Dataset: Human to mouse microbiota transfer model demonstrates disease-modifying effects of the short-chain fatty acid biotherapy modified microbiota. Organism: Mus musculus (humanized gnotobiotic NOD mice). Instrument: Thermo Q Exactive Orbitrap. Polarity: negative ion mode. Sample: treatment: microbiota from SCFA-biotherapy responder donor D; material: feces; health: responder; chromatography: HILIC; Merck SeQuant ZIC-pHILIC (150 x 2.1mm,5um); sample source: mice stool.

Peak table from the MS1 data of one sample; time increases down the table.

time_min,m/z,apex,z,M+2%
10.58,452.3312,2.1e5,-,-
10.60,180.0525,1.4e6,-,-
10.60,276.1089,4.2e5,-,-
10.60,368.1460,3.4e5,-,-
10.60,278.0906,3.2e5,-,-
10.60,206.9497,2.4e5,-,-
10.61,121.0581,8.0e5,-,-
10.61,120.0503,5.4e5,-,-
10.61,231.0874,4.8e5,-,-
10.61,253.1028,4.7e5,-,-
10.61,347.1140,2.9e5,-,-
10.63,166.0544,1.6e6,-,-
10.63,162.0770,1.2e6,-,-
10.63,238.0720,9.5e5,-,-
10.63,268.0597,6.2e5,-,-
10.63,326.1175,3.2e5,-,-
10.63,345.1301,2.6e5,-,-
10.63,411.2029,2.5e5,-,-
10.63,323.1263,2.4e5,-,-
10.64,167.0018,2.4e6,-,-
10.64,204.0512,2.3e6,-,-
10.64,149.0453,2.2e6,-,-
10.64,119.0348,1.2e6,-,-
10.64,221.0122,7.9e5,-,-
10.64,237.0983,7.5e5,-,-
10.64,209.1030,4.0e5,-,-
10.64,173.0930,3.2e5,-,-
10.64,267.0976,2.8e5,-,-
10.64,235.0455,2.8e5,-,-
10.64,213.0989,2.3e5,-,-
10.66,206.0814,1.8e6,-,-
10.66,595.1297,1.6e6,-,-
10.66,187.0722,1.4e6,-,-
10.66,206.0142,1.1e6,-,-
10.66,303.0719,1.0e6,-,-
10.66,304.1036,6.5e5,-,-
10.66,360.1411,3.6e5,-,-
10.66,219.1752,3.5e5,-,-
10.66,316.1033,3.3e5,-,-
10.66,232.0725,3.1e5,-,-
10.66,353.2075,3.0e5,-,-
10.66,184.0977,2.9e5,-,-
10.67,297.0612,1.6e6,2,-
10.67,180.9811,1.6e6,-,-
10.67,409.1247,1.5e6,-,-
10.67,258.0615,6.4e5,-,-
10.67,243.0173,4.8e5,-,-
10.67,208.0284,4.5e5,-,-
10.67,154.0621,4.1e5,-,-
10.67,140.0491,3.5e5,-,-
10.67,301.1046,3.2e5,-,-
10.69,114.0558,1.2e6,-,-
10.69,214.0826,6.4e5,-,-
10.69,123.0557,4.6e5,-,-
10.69,283.0678,4.2e5,-,-
10.69,252.0870,3.4e5,-,-
10.69,162.0624,3.2e5,-,-
10.70,339.0721,1.1e6,-,-
10.70,259.0454,6.4e5,-,-
10.70,169.0175,4.8e5,-,-
10.70,181.0869,4.6e5,-,-
10.70,140.0434,2.5e5,-,-
10.72,325.1144,2.1e6,-,-
10.72,151.0398,1.4e6,-,-
10.72,432.0599,8.8e5,-,-
10.72,368.0981,8.3e5,-,-
10.72,125.8997,7.5e5,-,-
10.72,142.5427,6.7e5,-,-
10.72,530.1512,5.6e5,-,-
10.72,229.0827,5.5e5,-,-
10.72,596.1323,5.2e5,-,-
10.72,217.0352,4.4e5,-,-
10.72,123.0450,3.4e5,-,-
10.72,267.0177,3.2e5,-,-
10.72,85.0292,2.7e5,-,-
10.73,268.0199,1.9e6,-,-
10.73,123.9019,1.0e6,-,-
10.73,157.0616,9.1e5,-,-
10.73,224.0927,7.3e5,-,-
10.73,239.0229,5.7e5,-,-
10.73,189.0878,5.2e5,-,-
10.73,239.0670,4.7e5,-,-
10.73,164.0022,4.0e5,-,-
10.73,123.0325,2.8e5,-,-
10.75,164.0645,1.9e6,-,-
10.75,229.0187,1.8e6,-,-
10.75,147.0318,1.6e6,-,-
10.75,327.1192,7.4e5,-,-
10.75,384.0934,6.8e5,-,-
10.75,263.0782,6.4e5,-,-
10.75,463.0877,6.3e5,-,-
10.75,293.1139,5.4e5,-,-
10.75,156.9430,4.6e5,-,-
10.75,579.1464,4.4e5,-,-
10.75,289.1412,3.9e5,-,-
10.75,158.0821,3.2e5,-,-
10.75,155.0098,2.7e5,-,-
10.76,188.0352,2.0e6,-,-
10.76,435.0804,1.9e6,-,-
10.76,215.0825,1.7e6,-,-
10.76,438.1036,1.1e6,-,-
10.76,331.1176,8.6e5,-,-
10.76,134.0608,7.5e5,-,-
10.76,339.0925,6.4e5,-,-
10.76,262.0033,4.7e5,-,-
10.76,293.0879,4.2e5,-,-
10.76,132.0452,4.1e5,-,-
10.76,108.0453,3.8e5,-,-
10.78,93.0449,8.0e5,-,-
10.78,118.0294,6.0e5,-,-
10.78,457.0632,4.4e5,-,-
10.78,126.0194,3.9e5,-,-
10.79,282.0289,2.5e6,-,-
10.79,169.0505,1.2e6,-,-
10.79,194.0566,1.1e6,-,-
10.79,144.0452,5.8e5,-,-
10.79,322.0929,5.3e5,-,-
10.79,434.0762,5.3e5,-,-
10.79,308.0800,4.9e5,-,-
10.79,136.0401,3.8e5,-,-
10.81,206.0193,1.6e6,-,-
10.81,187.0611,1.3e6,-,-
10.81,451.2188,8.2e5,-,-
10.81,436.0835,6.5e5,-,-
10.81,246.0519,5.2e5,-,-
10.81,254.1030,5.0e5,-,-
10.81,135.0255,3.8e5,-,-
10.81,92.0653,3.7e5,-,-
10.82,474.1259,2.1e6,1,35
10.82,272.1254,1.3e6,-,-
10.82,244.0191,1.0e6,-,-
10.82,264.0737,9.1e5,-,-
10.82,188.1007,6.9e5,-,-
10.82,197.0563,6.2e5,-,-
10.82,192.9977,6.0e5,-,-
10.82,371.1170,5.9e5,-,-
10.82,225.0769,5.6e5,-,-
10.82,145.0504,5.3e5,-,-
10.82,124.0164,4.6e5,-,-
10.82,165.0659,4.4e5,-,-
10.82,202.0358,4.0e5,-,-
10.84,288.1090,1.0e6,-,-
10.84,398.0546,7.6e5,-,-
10.84,205.9677,6.1e5,-,-
10.84,250.0385,6.0e5,-,-
10.84,220.0723,5.8e5,-,-
10.84,270.0449,5.1e5,-,-
10.84,252.0873,4.7e5,-,-
10.84,290.0030,4.6e5,-,-
10.84,130.0508,4.0e5,-,-
10.85,248.0775,1.5e6,-,-
10.85,206.1023,8.2e5,-,-
10.85,225.1059,7.0e5,-,-
10.85,329.1025,4.0e5,-,-
10.87,289.0554,2.1e6,-,-
10.87,274.0931,1.6e6,-,-
10.87,307.0650,1.3e6,-,-
10.87,496.1079,1.2e6,-,-
10.87,433.0881,1.1e6,-,-
10.87,128.0715,7.9e5,-,-
10.87,153.0291,7.8e5,-,-
10.87,304.1037,7.2e5,-,-
10.87,535.1530,6.6e5,-,-
10.87,350.0712,3.7e5,-,-
10.87,273.1336,3.6e5,-,-
10.89,351.0554,2.0e6,-,-
10.89,196.0285,1.4e6,-,-
10.89,192.0052,7.5e5,-,-
10.89,276.0977,5.9e5,-,-
10.89,135.0662,5.9e5,-,-
10.89,428.1193,4.1e5,-,-
10.89,216.0511,4.0e5,-,-
10.89,114.0195,3.8e5,-,-
10.89,256.2364,3.7e5,-,-
10.89,230.1030,3.3e5,-,-
10.89,157.0133,3.2e5,-,-
10.89,219.1753,2.7e5,-,-
10.90,136.0343,5.5e5,-,-
10.90,382.1357,4.1e5,-,-
10.90,328.1029,2.7e5,-,-
10.92,389.1556,8.8e5,-,-
10.92,365.0987,7.7e5,-,-
10.92,329.0475,7.2e5,-,-
10.92,271.0952,7.1e5,-,-
10.92,318.0828,5.6e5,-,-
10.92,392.0978,4.5e5,-,-
10.92,194.0933,3.9e5,-,-
10.92,179.0019,2.8e5,-,-
10.92,156.0666,2.8e5,-,-
10.93,175.0246,1.2e6,-,-
10.93,182.0571,4.7e5,-,-
10.93,292.1046,3.9e5,-,-
10.93,180.0776,3.6e5,-,-
10.93,253.1191,2.6e5,-,-
10.93,216.0978,2.2e5,-,-
10.95,260.0770,1.1e6,-,-
10.95,323.0773,6.7e5,-,-
10.95,261.0613,5.4e5,-,-
10.95,189.0769,3.4e5,-,-
10.95,163.0400,3.4e5,-,-
10.95,270.1101,2.9e5,-,-
10.95,342.1317,2.4e5,-,-
10.96,120.0503,5.6e5,-,-
10.96,223.0829,5.6e5,-,-
10.96,150.0419,5.6e5,-,-
10.96,173.0454,2.5e5,-,-
10.96,207.0296,2.4e5,-,-
10.96,235.0277,2.3e5,-,-
10.96,108.0504,2.2e5,-,-
10.96,277.0784,2.2e5,-,-
10.96,359.1462,2.1e5,-,-
10.98,146.0458,9.8e5,-,-
10.98,115.0035,6.0e5,-,-
10.98,131.0348,5.1e5,-,-
10.98,277.2171,2.8e5,-,-
10.98,113.0356,2.2e5,-,-
10.98,275.1132,2.1e5,-,-
10.98,227.1035,2.1e5,-,-
10.98,305.1606,2.0e5,-,-
10.99,397.1605,7.4e5,-,-
10.99,373.1752,3.8e5,-,-
10.99,184.0329,3.0e5,-,-
10.99,150.0559,2.7e5,-,-
10.99,291.1085,2.1e5,-,-
11.01,185.0453,2.2e6,1,-
11.01,137.1044,2.0e6,-,-
11.01,256.0939,7.5e5,-,-
11.01,206.0135,3.9e5,-,-
11.01,144.0301,3.8e5,-,-
11.01,213.0518,2.8e5,-,-
11.01,167.0349,2.1e5,-,-
11.02,287.0961,1.3e6,-,-
11.02,181.0871,4.7e5,-,-
11.02,273.0868,3.5e5,-,-
11.02,221.0302,2.3e5,-,-
11.04,176.0563,1.5e6,-,-
11.04,182.0128,8.5e5,-,-
11.04,309.1453,4.5e5,-,-
11.04,131.0906,3.8e5,-,-
11.04,199.0720,2.7e5,-,-
11.04,198.0402,2.7e5,-,-
11.04,321.1182,2.4e5,-,-
11.05,307.1047,8.2e5,-,-
11.05,137.0244,3.2e5,-,-
11.05,251.0229,2.6e5,-,-
11.05,245.1027,2.4e5,-,-
11.05,173.0090,2.2e5,-,-
11.07,285.0614,4.7e5,-,-
11.07,301.1406,4.1e5,-,-
11.07,191.0198,3.1e5,-,-
11.07,227.0039,3.1e5,-,-
11.07,138.0196,2.2e5,-,-
11.08,203.0560,2.2e6,-,-
11.08,276.0735,1.2e6,-,-
11.08,154.0510,1.0e6,-,-
11.08,360.1418,7.0e5,-,-
11.08,234.0522,4.1e5,-,-
11.08,241.0828,3.5e5,-,-
11.08,297.1088,2.2e5,-,-
11.08,298.0561,2.1e5,-,-
11.08,387.1084,2.1e5,-,-
11.08,302.1237,2.1e5,-,-
11.10,332.0776,5.8e5,-,-
11.10,261.1344,5.4e5,-,-
11.10,565.1187,4.1e5,-,-
11.10,174.0771,3.9e5,-,-
11.10,224.0586,3.3e5,-,-
11.10,140.0495,3.0e5,-,-
11.10,216.0598,2.2e5,-,-
11.10,739.4948,2.1e5,-,-
11.10,291.1451,2.1e5,-,-
11.10,312.1081,2.0e5,-,-
11.11,204.0302,1.0e6,-,-
11.11,283.1300,5.6e5,-,-
11.11,211.0723,5.3e5,-,-
11.11,323.1228,4.2e5,-,-
11.11,291.0720,4.2e5,-,-
11.11,282.0573,3.3e5,-,-
11.11,316.1515,2.7e5,-,-
11.13,137.0355,2.0e6,1,-
11.13,277.1290,6.9e5,-,-
11.13,245.1141,4.8e5,-,-
11.13,181.0598,4.2e5,-,-
11.13,243.0615,3.2e5,-,-
11.13,171.0775,2.4e5,-,-
11.13,279.0978,2.4e5,-,-
11.14,218.0667,1.3e6,-,-
11.14,185.0567,7.3e5,-,-
11.14,246.0616,3.3e5,-,-
11.14,222.0860,2.1e5,-,-
11.14,225.0385,2.1e5,-,-
11.16,347.1136,7.1e5,-,-
11.16,117.0192,4.4e5,-,-
11.16,250.0719,3.1e5,-,-
11.16,362.1827,2.3e5,-,-
11.16,212.0929,2.1e5,-,-
11.17,175.0611,1.6e6,1,-
11.17,167.0019,6.7e5,-,-
11.17,253.0716,4.6e5,-,-
11.17,351.0829,2.4e5,-,-
11.17,114.9362,2.2e5,-,-
11.17,221.0125,2.1e5,-,-
11.19,197.0125,9.6e5,-,-
11.19,421.1346,4.1e5,-,-
11.19,199.0612,3.0e5,-,-
11.19,115.0400,2.4e5,-,-
11.20,178.0732,1.0e6,-,-
11.20,259.0714,3.5e5,-,-
11.22,116.0716,1.7e6,-,-
11.22,189.0335,9.3e5,-,-
11.22,93.0451,6.1e5,-,-
11.22,181.0176,6.1e5,-,-
11.22,264.1091,2.8e5,-,-
11.22,178.0259,2.4e5,-,-
11.22,126.0560,2.2e5,-,-
11.24,273.0614,1.1e6,1,-
11.24,158.0282,3.3e5,-,-
11.24,319.0819,2.6e5,-,-
11.24,152.0023,2.5e5,-,-
11.24,241.0715,2.3e5,-,-
11.25,122.9756,1.2e6,-,-
11.25,284.0449,9.0e5,-,-
11.25,266.0271,3.8e5,-,-
11.25,123.0558,3.6e5,-,-
11.25,184.0251,3.0e5,-,-
11.25,186.0885,2.2e5,-,-
11.25,96.9600,2.0e5,-,-
11.27,319.0608,8.1e5,-,-
11.27,309.1067,4.5e5,-,-
11.27,210.0771,3.6e5,-,-
11.27,239.0577,3.4e5,-,-
11.27,118.9419,3.3e5,-,-
11.27,152.0356,3.0e5,-,-
11.27,189.0880,2.5e5,-,-
11.27,217.1192,2.5e5,-,-
11.27,446.1773,2.2e5,-,-
11.27,470.1880,2.1e5,-,-
11.27,242.0278,2.1e5,-,-
11.28,281.1132,4.3e5,-,-
11.30,449.1296,8.5e5,-,-
11.30,188.0564,6.2e5,-,-
11.30,149.0719,3.5e5,-,-
11.30,366.1667,2.1e5,-,-
11.31,180.0277,6.1e5,-,-
11.31,236.1142,3.6e5,-,-
11.31,397.1859,2.9e5,-,-
11.33,385.0818,2.7e5,-,-
11.34,300.1206,9.7e5,1,-
11.34,176.0022,6.5e5,-,-
11.34,171.0662,3.8e5,-,-
11.34,156.0778,2.8e5,-,-
11.36,193.0175,5.2e5,-,-
11.36,273.0809,2.7e5,-,-
11.37,303.1200,2.6e5,-,-
11.37,168.0665,2.4e5,-,-
11.37,343.1162,2.3e5,-,-
11.39,154.0574,4.0e5,-,-
11.40,269.1142,5.7e5,-,-
11.40,263.0773,4.7e5,-,-
11.40,355.1019,2.6e5,-,-
11.40,234.0983,2.6e5,-,-
11.40,111.0200,2.4e5,-,-
11.42,239.0925,2.3e6,-,-
11.42,181.0506,1.0e6,-,-
11.42,282.0289,8.6e5,-,-
11.42,219.0874,4.1e5,-,-
11.42,184.0727,2.9e5,-,-
11.42,350.1204,2.8e5,-,-
11.43,357.1415,2.5e5,-,-
11.45,257.0664,7.9e5,-,-
11.45,171.0524,2.5e5,-,-
11.46,740.4931,5.7e5,-,-
11.46,176.0464,2.0e5,-,-
11.48,172.0979,1.7e6,-,-
11.48,143.0588,5.3e5,-,-
11.48,236.0235,4.2e5,-,-
11.48,325.1534,4.0e5,-,-
11.48,284.1254,2.1e5,-,-
11.49,514.3242,2.3e6,1,7
11.49,287.1247,2.2e6,1,-
11.49,292.0496,1.0e6,-,-
11.49,321.0788,4.2e5,-,-
11.49,187.0248,2.8e5,-,-
11.49,199.0248,2.6e5,-,-
11.49,349.1144,2.1e5,-,-
11.51,327.0718,1.0e6,1,-
11.51,267.0474,6.7e5,-,-
11.51,209.0124,5.6e5,-,-
11.51,389.1733,5.5e5,1,-
11.51,146.9661,2.7e5,-,-
11.52,150.0419,4.2e5,-,-
11.52,238.0953,3.2e5,-,-
11.52,146.9732,2.2e5,-,-
11.54,313.1047,5.8e5,-,-
11.54,169.0178,4.7e5,-,-
11.54,121.0294,3.7e5,-,-
11.54,415.1716,2.3e5,-,-
11.54,355.1505,2.3e5,-,-
11.54,330.0500,2.3e5,-,-
11.56,172.0616,8.4e5,-,-
